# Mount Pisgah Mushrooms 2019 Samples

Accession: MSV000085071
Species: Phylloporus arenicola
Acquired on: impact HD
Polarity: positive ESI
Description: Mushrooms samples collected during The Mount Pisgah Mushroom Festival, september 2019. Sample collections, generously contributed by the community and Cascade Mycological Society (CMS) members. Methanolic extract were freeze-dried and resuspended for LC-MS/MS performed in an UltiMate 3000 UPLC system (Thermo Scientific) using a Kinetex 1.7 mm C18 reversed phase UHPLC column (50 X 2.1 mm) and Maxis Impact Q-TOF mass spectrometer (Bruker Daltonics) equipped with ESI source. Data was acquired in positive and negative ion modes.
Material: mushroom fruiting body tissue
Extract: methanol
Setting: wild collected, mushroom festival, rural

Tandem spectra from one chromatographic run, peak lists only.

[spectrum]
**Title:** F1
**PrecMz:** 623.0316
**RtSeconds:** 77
623.032|100;
540.003|86;
477.985|37;
558.016|32;
393.962|19;
475.987|18;
455.980|16;
415.965|14;
413.970|11;
331.943|10;
541.007|8;
289.931|8;
351.950|8;
457.979|6

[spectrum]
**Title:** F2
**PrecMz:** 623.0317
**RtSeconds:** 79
623.032|100;
540.003|90;
477.985|33;
558.013|26;
393.962|22;
475.990|19;
455.980|19;
413.969|12;
541.004|11;
331.943|10;
415.967|9;
351.951|8;
395.958|5;
457.975|5

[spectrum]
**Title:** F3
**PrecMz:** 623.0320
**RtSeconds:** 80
623.032|100;
540.003|87;
477.985|36;
558.015|29;
393.964|22;
475.989|20;
455.982|17;
413.969|12;
415.967|12;
541.007|9;
331.943|9;
351.952|7;
289.931|6;
457.980|6

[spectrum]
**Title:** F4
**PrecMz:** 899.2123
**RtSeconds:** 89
899.211|100;
585.142|56;
587.151|37;
586.141|19;
588.158|16;
271.064|9;
136.999|9;
287.057|6;
365.094|6;
455.108|6;
644.026|5;
419.104|5;
453.089|5

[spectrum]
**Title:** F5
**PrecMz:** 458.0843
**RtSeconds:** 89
455.109|100;
286.040|32;
137.000|24;
287.059|18;
456.111|16;
261.013|14;
323.061|13;
229.019|11;
220.012|8;
301.041|7;
302.055|7;
307.044|7;
193.021|6;
179.016|5

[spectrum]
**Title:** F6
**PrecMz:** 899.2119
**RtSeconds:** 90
899.215|100;
585.141|53;
587.156|51;
586.150|20;
588.182|18;
271.063|16;
587.103|8;
455.106|8;
453.095|7;
175.013|5;
753.197|5;
275.111|5;
389.028|5;
802.114|5

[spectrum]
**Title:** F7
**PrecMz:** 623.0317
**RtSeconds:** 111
623.031|100;
540.003|91;
477.985|36;
558.015|28;
475.990|20;
455.983|18;
393.963|17;
415.967|12;
413.970|12;
541.006|11;
331.942|10;
351.950|8;
289.931|7;
353.949|6

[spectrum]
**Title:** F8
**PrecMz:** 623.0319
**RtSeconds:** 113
623.031|100;
540.004|88;
477.985|32;
558.014|30;
475.990|21;
393.963|21;
455.982|18;
415.967|12;
413.971|11;
541.007|10;
331.942|9;
351.949|6;
457.978|6;
353.944|5

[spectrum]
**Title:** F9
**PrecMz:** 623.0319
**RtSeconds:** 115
623.031|100;
540.003|92;
477.985|31;
558.015|29;
393.963|23;
455.982|18;
475.990|18;
415.966|14;
413.970|13;
331.944|11;
541.008|9;
351.951|8;
457.982|6;
291.927|5

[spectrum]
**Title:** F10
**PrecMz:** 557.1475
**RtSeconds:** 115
557.146|100;
425.100|48;
287.060|29;
419.107|13;
426.093|12;
271.065|8;
293.045|6;
427.110|6;
173.021|5;
428.480|5

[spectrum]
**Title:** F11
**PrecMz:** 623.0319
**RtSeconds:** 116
540.003|100;
623.031|98;
477.986|34;
558.017|31;
475.990|22;
455.982|21;
393.962|17;
415.965|14;
413.972|11;
331.944|11;
541.004|8;
457.980|6;
351.948|6;
289.932|6

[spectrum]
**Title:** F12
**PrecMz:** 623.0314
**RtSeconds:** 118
623.032|100;
540.003|88;
477.985|34;
558.014|29;
393.963|21;
455.982|19;
475.989|19;
415.966|14;
331.943|13;
413.969|13;
541.009|10;
289.929|8;
351.951|8;
457.977|7

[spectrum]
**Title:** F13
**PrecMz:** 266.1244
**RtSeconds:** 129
84.998|100;
105.005|23;
207.046|12;
136.037|8;
120.057|8;
123.020|8;
266.125|7;
72.051|5;
144.079|5;
145.076|4;
172.997|4;
105.042|3;
103.026|3;
133.025|3

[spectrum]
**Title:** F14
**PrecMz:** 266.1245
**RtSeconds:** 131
84.998|100;
105.006|21;
86.002|15;
120.055|14;
72.049|11;
144.079|11;
207.048|11;
123.017|7;
166.063|6;
79.023|6;
105.041|6;
266.123|6;
130.977|5;
107.056|4

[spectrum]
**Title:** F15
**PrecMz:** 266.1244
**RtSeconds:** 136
84.998|100;
105.006|28;
207.047|14;
144.078|11;
86.002|7;
266.125|6;
79.022|3;
123.018|2;
105.043|2;
136.037|2;
208.050|2

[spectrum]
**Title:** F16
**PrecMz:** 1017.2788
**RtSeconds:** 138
1017.278|100;
587.156|66;
585.141|40;
586.144|24;
588.161|15;
271.068|12;
753.189|9;
455.114|8;
317.064|8;
937.176|5;
754.217|5

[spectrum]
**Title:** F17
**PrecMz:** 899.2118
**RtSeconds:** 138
899.212|100;
585.140|58;
587.156|53;
586.143|20;
271.066|19;
588.155|9;
453.095|6;
455.114|3;
589.159|3;
753.179|3;
275.148|3;
644.020|2;
136.999|2;
317.049|2

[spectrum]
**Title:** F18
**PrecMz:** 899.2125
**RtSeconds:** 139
899.212|100;
585.142|73;
587.156|68;
271.067|31;
586.148|25;
588.160|19;
272.067|6;
453.094|6;
455.115|5;
753.195|5;
275.155|4;
589.162|3;
767.180|3;
317.059|2

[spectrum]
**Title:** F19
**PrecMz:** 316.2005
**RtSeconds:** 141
102.063|100;
123.091|30;
316.200|14;
86.066|13;
115.012|13;
159.091|11;
81.038|9;
128.080|7;
103.068|5;
128.960|4;
98.957|4;
144.058|4;
124.099|4;
140.045|3

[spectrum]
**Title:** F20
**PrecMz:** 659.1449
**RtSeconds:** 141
659.144|100;
615.150|45;
616.159|18;
441.093|16;
483.109|16;
373.063|11;
329.072|11;
527.089|7;
259.024|4;
330.080|4;
215.037|3;
129.078|3;
442.103|3;
484.110|3

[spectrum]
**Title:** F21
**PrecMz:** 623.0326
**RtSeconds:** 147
623.031|100;
540.003|88;
477.985|33;
558.015|30;
393.964|20;
475.989|18;
415.965|16;
455.982|16;
413.970|15;
541.007|11;
331.944|9;
351.950|7;
457.977|7;
289.931|7

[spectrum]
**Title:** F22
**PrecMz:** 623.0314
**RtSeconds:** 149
623.032|100;
540.004|86;
477.986|34;
558.016|27;
393.964|18;
475.990|16;
455.984|16;
415.965|13;
413.969|13;
541.007|12;
331.944|11;
351.951|7;
289.930|6;
457.978|5

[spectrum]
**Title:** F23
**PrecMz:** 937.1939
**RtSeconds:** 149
937.193|100;
919.181|38;
920.190|23;
921.190|8;
787.140|7;
773.162|7;
893.207|6;
373.045|4;
805.150|3;
327.039|3;
894.199|2;
791.173|2;
774.164|2;
343.037|2

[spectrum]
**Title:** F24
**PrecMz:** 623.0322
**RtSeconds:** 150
623.031|100;
540.003|91;
477.985|35;
558.014|31;
475.989|20;
393.962|19;
455.983|16;
413.971|15;
415.967|11;
541.008|9;
331.944|9;
351.950|7;
289.930|6;
395.961|5

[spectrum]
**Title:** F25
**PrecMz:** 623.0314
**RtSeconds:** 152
623.033|100;
540.003|83;
477.986|31;
558.014|28;
393.963|16;
475.989|16;
455.982|14;
415.965|11;
413.971|10;
331.943|9;
541.005|9;
457.979|6;
289.929|6;
351.949|4

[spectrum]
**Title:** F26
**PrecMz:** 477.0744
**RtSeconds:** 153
395.054|100;
327.038|83;
315.032|65;
381.057|60;
243.002|40;
255.002|34;
324.039|34;
367.057|30;
329.034|26;
224.990|25;
338.036|23;
86.067|22;
267.020|22;
261.012|21

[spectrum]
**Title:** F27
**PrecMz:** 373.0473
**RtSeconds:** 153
271.046|100;
299.043|63;
327.038|61;
272.050|16;
188.998|11;
281.031|10;
300.046|10;
328.041|9;
148.999|8;
215.053|7;
243.072|6;
253.036|6;
129.077|5;
309.028|5

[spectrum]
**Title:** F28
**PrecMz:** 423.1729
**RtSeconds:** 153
149.051|100;
293.104|64;
405.162|40;
180.045|31;
234.060|20;
126.029|16;
103.011|15;
142.062|13;
102.009|13;
261.113|11;
150.053|11;
175.031|10;
231.099|10;
132.022|10

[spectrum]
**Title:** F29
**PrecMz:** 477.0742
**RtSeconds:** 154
395.055|100;
315.033|60;
381.057|55;
327.039|40;
338.036|35;
100.995|32;
367.062|27;
267.019|26;
243.003|24;
324.038|23;
404.060|23;
291.024|20;
128.994|19;
328.043|18

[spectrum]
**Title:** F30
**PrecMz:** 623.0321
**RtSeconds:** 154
623.032|100;
540.003|82;
477.985|26;
558.016|20;
475.989|17;
455.981|14;
393.963|14;
415.965|10;
413.972|10;
541.007|8;
331.943|6;
457.977|6;
351.950|5;
289.932|4

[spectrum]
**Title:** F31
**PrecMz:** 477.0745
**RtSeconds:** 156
395.055|100;
327.039|99;
381.058|82;
315.032|81;
367.058|51;
338.036|46;
243.003|45;
100.995|39;
324.038|36;
261.014|32;
267.019|28;
404.060|26;
299.042|24;
224.990|24

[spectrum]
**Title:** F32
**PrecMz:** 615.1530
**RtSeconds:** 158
615.153|100;
483.107|48;
287.061|23;
484.112|10;
219.008|6;
173.020|5;
271.065|5;
419.108|3;
288.068|3;
229.053|3;
485.109|3;
155.008|2;
347.085|2;
351.058|2

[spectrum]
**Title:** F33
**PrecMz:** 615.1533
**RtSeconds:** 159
615.152|100;
483.107|41;
287.060|23;
484.111|10;
173.021|5;
219.009|4;
271.064|3;
155.009|3;
419.109|3;
288.064|3;
229.051|2;
347.087|2;
215.036|2;
351.060|1

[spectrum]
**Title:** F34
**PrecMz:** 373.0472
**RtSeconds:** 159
271.046|100;
299.042|63;
327.039|59;
272.050|20;
188.998|15;
300.044|10;
328.044|9;
281.030|9;
215.053|9;
149.001|6;
197.040|5;
253.034|5;
309.023|5;
86.066|5

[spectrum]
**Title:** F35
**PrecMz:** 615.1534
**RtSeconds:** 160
615.153|100;
483.107|44;
287.060|26;
484.111|10;
173.021|6;
271.064|6;
219.009|5;
229.052|4;
351.059|3;
419.108|3;
347.085|3;
155.009|3;
485.114|2;
288.064|2

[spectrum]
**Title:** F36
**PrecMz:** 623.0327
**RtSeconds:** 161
623.032|100;
540.003|85;
477.985|28;
558.014|27;
475.988|18;
393.963|16;
455.983|16;
331.946|10;
415.966|9;
413.970|9;
541.004|9;
457.977|5;
351.948|4;
289.930|4

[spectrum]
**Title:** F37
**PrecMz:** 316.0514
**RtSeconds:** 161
270.999|100;
136.999|89;
202.012|74;
252.986|70;
193.005|70;
153.996|60;
289.011|56;
158.973|54;
165.999|52;
234.974|52;
164.001|49;
174.950|49;
171.999|48;
192.962|46

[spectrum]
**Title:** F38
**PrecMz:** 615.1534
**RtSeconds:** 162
615.153|100;
483.106|49;
287.061|28;
484.110|10;
219.009|6;
173.021|5;
271.064|4;
155.008|4;
288.064|4;
419.109|4;
351.059|3;
229.051|3;
347.083|2;
215.035|2

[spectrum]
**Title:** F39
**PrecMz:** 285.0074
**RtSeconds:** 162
108.017|100;
155.989|90;
92.020|75;
129.991|12;
109.021|7;
110.032|6;
93.023|5;
156.992|5;
157.985|3;
65.006|3;
131.989|2;
120.030|2;
117.031|2

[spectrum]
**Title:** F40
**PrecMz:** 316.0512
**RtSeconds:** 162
157.111|100;
270.998|83;
136.999|63;
202.012|62;
165.999|61;
153.998|58;
86.066|55;
144.057|45;
140.962|45;
174.950|42;
252.986|38;
289.012|37;
144.990|36;
192.962|34

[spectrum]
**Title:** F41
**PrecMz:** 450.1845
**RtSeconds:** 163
145.037|100;
177.012|76;
130.025|75;
199.053|40;
99.027|34;
195.024|25;
181.039|21;
153.043|21;
177.997|15;
256.078|14;
288.053|13;
131.021|12;
306.063|10;
127.024|9

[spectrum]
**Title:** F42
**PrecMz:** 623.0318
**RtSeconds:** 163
623.032|100;
540.004|85;
477.984|32;
558.013|28;
455.983|17;
475.990|17;
393.963|15;
413.969|10;
415.967|10;
541.006|10;
331.943|8;
351.951|7;
457.977|6;
289.933|5

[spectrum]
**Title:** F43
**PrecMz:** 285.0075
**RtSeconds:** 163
108.017|100;
155.989|77;
92.020|73;
129.992|11;
109.021|7;
110.032|5;
65.005|4;
93.023|3;
131.988|3;
120.029|3;
157.984|3;
80.019|2;
156.991|2

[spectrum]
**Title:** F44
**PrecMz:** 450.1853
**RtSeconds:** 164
145.037|100;
177.012|84;
130.025|72;
199.052|41;
99.027|36;
195.024|27;
153.043|23;
177.997|22;
181.040|19;
256.078|13;
288.052|13;
127.024|11;
306.063|11;
231.027|9

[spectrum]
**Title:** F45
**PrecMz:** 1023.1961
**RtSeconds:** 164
1023.194|100;
1005.189|29;
961.186|15;
1006.188|10;
979.212|9;
962.196|7;
285.007|5;
980.211|4;
877.164|4;
1020.247|3;
247.068|3;
136.996|3;
1007.190|3;
365.103|2

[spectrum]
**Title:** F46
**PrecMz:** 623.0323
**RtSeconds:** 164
623.032|100;
540.004|78;
477.985|31;
558.015|28;
393.963|15;
455.983|14;
475.991|14;
413.970|10;
415.964|10;
541.005|8;
331.943|7;
457.979|7;
289.930|5;
351.949|4

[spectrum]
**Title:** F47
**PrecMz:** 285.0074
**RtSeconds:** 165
108.017|100;
155.989|90;
92.020|79;
129.992|10;
110.033|7;
156.992|6;
93.025|5;
109.019|4;
65.006|3;
131.989|3;
157.985|3

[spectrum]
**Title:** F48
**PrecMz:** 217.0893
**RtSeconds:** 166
155.047|100;
111.017|54;
173.059|41;
83.019|35;
101.032|20;
113.032|19;
127.050|18;
99.015|10;
217.088|9;
137.037|6;
156.052|6;
129.029|5;
95.057|3;
91.025|3

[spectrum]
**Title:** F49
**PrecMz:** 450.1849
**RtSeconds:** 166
145.037|100;
177.012|91;
130.024|82;
239.073|69;
199.052|51;
99.026|38;
195.025|26;
177.996|23;
153.043|23;
288.052|15;
181.041|14;
217.090|13;
131.022|13;
127.025|12

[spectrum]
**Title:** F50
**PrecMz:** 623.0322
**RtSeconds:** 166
623.032|100;
540.005|80;
477.985|26;
558.016|26;
475.989|16;
455.981|16;
393.962|15;
415.967|10;
413.970|10;
541.009|9;
331.943|9;
351.952|6;
457.977|5;
269.921|5

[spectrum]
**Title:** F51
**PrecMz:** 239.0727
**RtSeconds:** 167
239.072|100;
153.032|23;
181.027|7;
107.022|6;
138.008|5;
83.018|4;
136.999|4;
121.039|4;
149.076|4;
121.073|4;
107.058|3;
121.003|3;
191.127|3;
105.042|3

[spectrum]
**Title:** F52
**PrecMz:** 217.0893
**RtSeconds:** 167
155.047|100;
111.017|73;
173.059|42;
83.019|33;
101.031|26;
113.032|23;
127.049|17;
99.016|9;
217.089|7;
137.035|6;
156.050|5;
174.061|3;
112.021|3;
88.993|3

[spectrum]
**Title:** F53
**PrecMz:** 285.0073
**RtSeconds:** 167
108.017|100;
155.988|92;
92.020|68;
129.991|11;
110.032|6;
156.992|5;
93.023|4;
65.006|4;
109.020|4;
157.986|3;
131.989|3

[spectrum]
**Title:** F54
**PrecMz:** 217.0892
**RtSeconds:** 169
155.047|100;
111.017|66;
83.019|40;
173.059|36;
113.033|21;
127.050|18;
101.031|15;
99.015|13;
217.088|7;
137.034|5;
156.051|5;
129.029|4;
84.022|3;
88.994|2

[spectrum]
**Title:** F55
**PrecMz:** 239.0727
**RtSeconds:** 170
239.073|100;
153.033|30;
181.031|25;
138.006|22;
163.072|10;
149.073|10;
136.996|9;
105.042|9;
79.024|8;
91.027|8;
128.041|8;
121.039|7;
123.056|7;
103.027|7

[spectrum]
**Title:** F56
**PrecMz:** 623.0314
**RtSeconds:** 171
623.031|100;
540.003|93;
477.983|36;
558.014|30;
393.963|19;
455.981|17;
475.991|17;
415.966|14;
413.970|11;
541.007|10;
331.944|8;
351.951|7;
457.979|6;
289.931|6

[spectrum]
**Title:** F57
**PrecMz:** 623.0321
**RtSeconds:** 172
623.031|100;
540.004|85;
477.984|35;
558.015|25;
475.988|19;
393.963|18;
455.984|15;
413.969|12;
415.964|12;
541.006|10;
331.943|8;
351.952|7;
289.930|6;
373.956|5

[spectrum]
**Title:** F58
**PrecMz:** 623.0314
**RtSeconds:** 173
623.031|100;
540.004|92;
477.985|32;
558.016|30;
393.963|23;
475.989|19;
455.981|18;
415.967|13;
413.970|13;
331.943|10;
541.004|10;
351.950|8;
289.931|6;
457.973|5

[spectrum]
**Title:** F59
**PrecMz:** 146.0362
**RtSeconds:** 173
91.025|100;
118.039|76;
117.031|48;
119.042|7;
116.024|6;
65.006|5;
90.016|5;
113.003|5;
89.009|5;
92.029|3;
98.976|3;
111.995|3;
130.051|3;
123.989|3

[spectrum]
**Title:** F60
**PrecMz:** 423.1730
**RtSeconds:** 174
130.024|100;
217.064|34;
137.998|29;
84.014|20;
267.050|16;
154.027|12;
120.969|12;
131.028|11;
88.010|10;
200.038|8;
171.055|6;
290.151|6;
186.000|6;
119.986|5
